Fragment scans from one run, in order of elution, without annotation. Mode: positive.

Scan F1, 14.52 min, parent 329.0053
40-100%: m/z 98.984
10-40%: m/z 174.992; 176.990
0-10%: m/z 73.029; 79.878; 107.967; 252.997; 272.157

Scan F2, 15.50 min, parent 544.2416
40-100%: m/z 544.242
10-40%: m/z 124.938; 167.980; 483.189
0-10%: m/z 142.948; 184.074; 185.991; 377.091; 478.280; 485.263

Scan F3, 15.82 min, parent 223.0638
40-100%: m/z 223.064
10-40%: m/z 207.033; 207.996
0-10%: m/z 149.023; 149.078; 207.976; 209.011

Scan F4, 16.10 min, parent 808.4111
40-100%: m/z 184.074
10-40%: m/z 86.097; 385.274
0-10%: m/z 60.081; 125.000; 386.278; 503.185

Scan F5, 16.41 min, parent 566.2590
40-100%: m/z 505.203
10-40%: m/z 146.981; 179.983; 369.211; 507.250; 523.217; 566.258
0-10%: m/z 86.096; 210.968; 505.122

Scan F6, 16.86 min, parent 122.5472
40-100%: m/z 68.769

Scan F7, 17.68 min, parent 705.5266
40-100%: m/z 184.074
10-40%: m/z 86.097; 185.077
0-10%: m/z 60.081; 87.100; 125.000; 705.520

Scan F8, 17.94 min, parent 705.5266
40-100%: m/z 184.074
10-40%: m/z 86.097; 185.077
0-10%: m/z 60.081; 125.000; 705.526

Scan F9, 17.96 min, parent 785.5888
40-100%: m/z 184.074
10-40%: m/z 86.097; 185.077
0-10%: m/z 60.081; 125.000

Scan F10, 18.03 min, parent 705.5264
40-100%: m/z 184.074
10-40%: m/z 86.097; 185.077
0-10%: m/z 60.081; 125.000; 705.520

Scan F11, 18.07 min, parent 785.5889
40-100%: m/z 184.074
10-40%: m/z 86.096; 185.077
0-10%: m/z 60.081; 125.000

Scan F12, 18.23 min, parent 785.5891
40-100%: m/z 184.074
10-40%: m/z 86.097; 185.077
0-10%: m/z 60.081; 125.000

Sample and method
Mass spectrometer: Q Exactive HF
Preparation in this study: Untargeted LC-MS on Q Exactive HF with data-dependent acquisition, reversed-phase and HILIC, positive mode.
Method: reversed-phase LC, positive mode, DDA
Run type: pooled QC
Title: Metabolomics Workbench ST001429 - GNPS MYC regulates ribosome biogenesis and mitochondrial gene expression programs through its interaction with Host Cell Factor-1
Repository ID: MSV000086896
